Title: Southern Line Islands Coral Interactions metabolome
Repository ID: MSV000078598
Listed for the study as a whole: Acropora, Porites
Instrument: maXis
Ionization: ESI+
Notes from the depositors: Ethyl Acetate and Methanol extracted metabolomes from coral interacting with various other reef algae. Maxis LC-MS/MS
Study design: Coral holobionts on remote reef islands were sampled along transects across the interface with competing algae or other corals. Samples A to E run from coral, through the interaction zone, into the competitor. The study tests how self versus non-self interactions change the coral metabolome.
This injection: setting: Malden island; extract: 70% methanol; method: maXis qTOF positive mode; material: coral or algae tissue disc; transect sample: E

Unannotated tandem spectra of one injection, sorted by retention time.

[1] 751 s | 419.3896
big peaks (>30%): m/z 419.390; 417.375
mid-size peaks (5-30%): m/z 417.414; 123.075; 265.176; 359.353; 251.200; 193.136; 135.139; 263.209

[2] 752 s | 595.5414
big peaks (>30%): m/z 595.549; 123.076; 227.011; 492.689; 493.683; 365.340; 593.487; 593.547
mid-size peaks (5-30%): m/z 272.226; 538.751

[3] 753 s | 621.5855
big peaks (>30%): m/z 621.590; 227.014
mid-size peaks (5-30%): m/z 295.012; 619.578; 521.722; 216.984; 91.000; 239.092; 516.988; 197.170

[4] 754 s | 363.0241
big peaks (>30%): m/z 361.374; 159.009; 361.336
mid-size peaks (5-30%): m/z 227.014; 295.193; 123.077; 348.318; 275.282; 345.297; 251.202

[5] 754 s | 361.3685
big peaks (>30%): m/z 159.010; 91.007; 292.313
mid-size peaks (5-30%): m/z 122.065; 149.137; 228.020; 301.218; 323.196; 219.175; 288.224

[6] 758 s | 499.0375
big peaks (>30%): m/z 227.012; 159.007; 495.708; 496.700
mid-size peaks (5-30%): m/z 497.457; 90.998; 399.349; 277.252; 123.075; 445.448

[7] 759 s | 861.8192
big peaks (>30%): m/z 861.825; 522.741; 858.858; 858.918
mid-size peaks (5-30%): m/z 523.738; 859.934; 859.854; 765.772; 451.396; 399.158

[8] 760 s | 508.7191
big peaks (>30%): m/z 505.482; 506.488; 506.383; 505.691; 506.707
mid-size peaks (5-30%): m/z 505.946; 219.197; 506.418; 205.177; 215.164

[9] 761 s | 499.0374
big peaks (>30%): m/z 159.010; 227.015
mid-size peaks (5-30%): m/z 496.693; 496.724; 478.672; 441.467; 495.709; 363.275; 191.125; 109.136

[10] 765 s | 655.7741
big peaks (>30%): m/z 655.774; 653.758
mid-size peaks (5-30%): m/z 623.064; 653.672; 265.173; 227.016; 653.574; 123.077; 419.350; 159.005

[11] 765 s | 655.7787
big peaks (>30%): m/z 653.753; 227.010; 492.685; 136.144
mid-size peaks (5-30%): m/z 596.583; 538.724; 123.122; 93.093; 231.122; 223.033

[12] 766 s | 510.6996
big peaks (>30%): m/z 508.681; 508.709; 510.695
mid-size peaks (5-30%): m/z 508.464; 507.463; 109.124; 249.168; 123.076; 122.848; 381.898

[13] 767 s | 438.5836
big peaks (>30%): m/z 186.234; 293.214; 371.263; 423.382; 373.369; 405.918; 295.280; 436.355; 152.190; 193.128

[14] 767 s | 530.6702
big peaks (>30%): m/z 331.350; 227.010; 527.578; 257.138; 226.126; 528.684; 473.498; 87.074; 198.167; 305.296

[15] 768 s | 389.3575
big peaks (>30%): m/z 389.360
mid-size peaks (5-30%): m/z 373.333; 387.347; 387.393; 333.374; 251.171; 235.207; 329.262; 331.280; 303.236

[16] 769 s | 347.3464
big peaks (>30%): m/z 345.294; 203.168; 149.135; 237.182; 249.175; 103.052; 229.113; 229.213; 254.320; 180.153

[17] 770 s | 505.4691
big peaks (>30%): m/z 503.502; 503.455; 291.306; 503.546; 503.604; 403.425; 371.269; 227.018; 457.410; 320.107

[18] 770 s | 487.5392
big peaks (>30%): m/z 487.546; 159.006; 165.137; 317.303; 216.986; 485.524; 311.388; 485.428; 443.467; 331.408

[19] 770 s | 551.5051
big peaks (>30%): m/z 549.514; 227.016; 508.688; 492.684; 548.773; 277.258; 493.693; 548.714; 345.236; 303.324

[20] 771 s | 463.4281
big peaks (>30%): m/z 461.483; 461.406; 461.537; 235.200; 461.446; 123.077; 227.017; 251.206; 331.356; 460.523

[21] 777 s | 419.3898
big peaks (>30%): m/z 419.394
mid-size peaks (5-30%): m/z 417.373; 417.450; 417.418; 123.076; 210.119; 323.277; 293.216; 349.232; 355.403

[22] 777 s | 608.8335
big peaks (>30%): m/z 227.013; 520.729; 605.540; 605.489; 201.009; 577.452; 606.576; 528.857; 263.283; 499.530

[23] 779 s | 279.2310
big peaks (>30%): m/z 194.056; 149.056; 210.188; 195.142; 210.067; 138.116; 145.129; 170.147; 121.128; 230.115

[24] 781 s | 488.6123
big peaks (>30%): m/z 159.004; 353.243; 486.540; 486.488; 433.297; 216.976; 480.722; 151.041; 205.129; 261.210

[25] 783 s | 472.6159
big peaks (>30%): m/z 159.010; 261.227; 172.165; 345.351; 217.168; 204.118; 413.363; 319.239; 406.445; 247.198

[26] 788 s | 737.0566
big peaks (>30%): m/z 363.001; 227.001; 703.010; 158.999; 226.127; 431.010; 733.554; 635.005; 179.158; 384.302

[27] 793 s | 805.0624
big peaks (>30%): m/z 227.006; 242.984; 522.733; 529.143; 304.967; 523.721; 297.203; 459.312
mid-size peaks (5-30%): m/z 363.030; 159.176

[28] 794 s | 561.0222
big peaks (>30%): m/z 288.998
mid-size peaks (5-30%): m/z 218.968; 290.008; 250.870; 418.993; 388.842; 116.995; 263.196; 123.112; 266.127

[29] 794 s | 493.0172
big peaks (>30%): m/z 220.992
mid-size peaks (5-30%): m/z 289.000; 159.007; 408.897; 157.199; 433.410; 169.095; 172.992; 450.418; 200.870

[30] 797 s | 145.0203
big peaks (>30%): m/z 131.997; 103.982; 122.004; 105.977; 132.123; 123.988
mid-size peaks (5-30%): m/z 93.100; 133.994; 134.978; 107.118

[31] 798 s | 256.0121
big peaks (>30%): m/z 158.971; 140.954; 119.115; 132.057; 176.982; 125.975
mid-size peaks (5-30%): m/z 109.127; 131.123; 184.990; 211.191

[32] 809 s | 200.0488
big peaks (>30%): m/z 175.018; 139.001; 187.134; 168.973; 117.960; 157.010; 159.010; 96.969; 141.074; 113.994

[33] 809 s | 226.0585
big peaks (>30%): m/z 175.027; 120.984; 157.016; 158.978; 134.982; 203.039; 143.002; 139.036; 147.972; 195.120

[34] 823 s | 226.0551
big peaks (>30%): m/z 139.000; 185.022; 132.934; 120.984; 157.026; 164.942; 104.988; 138.003; 145.969; 101.107

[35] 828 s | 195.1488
big peaks (>30%): m/z 120.984; 175.026; 139.002
mid-size peaks (5-30%): m/z 157.951; 157.022; 157.003; 93.933; 121.065; 142.004; 143.121

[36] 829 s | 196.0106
big peaks (>30%): m/z 175.025; 157.002; 139.000; 120.984; 136.955; 94.092
mid-size peaks (5-30%): m/z 61.022; 179.036; 151.117; 105.098

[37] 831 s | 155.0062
big peaks (>30%): m/z 134.978; 116.962; 116.000; 138.985; 135.976
mid-size peaks (5-30%): m/z 106.992

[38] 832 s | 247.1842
big peaks (>30%): m/z 135.086; 153.110; 164.976; 172.030
mid-size peaks (5-30%): m/z 152.997; 212.994; 149.945; 177.962; 195.963; 175.029

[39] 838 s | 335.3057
big peaks (>30%): m/z 295.002; 258.973; 132.996; 222.998; 218.923; 222.006; 253.956; 273.183; 198.990; 210.899

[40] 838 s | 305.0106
big peaks (>30%): m/z 221.985; 245.959; 157.139; 200.906; 208.924; 226.992; 146.138; 252.091; 204.967; 231.998
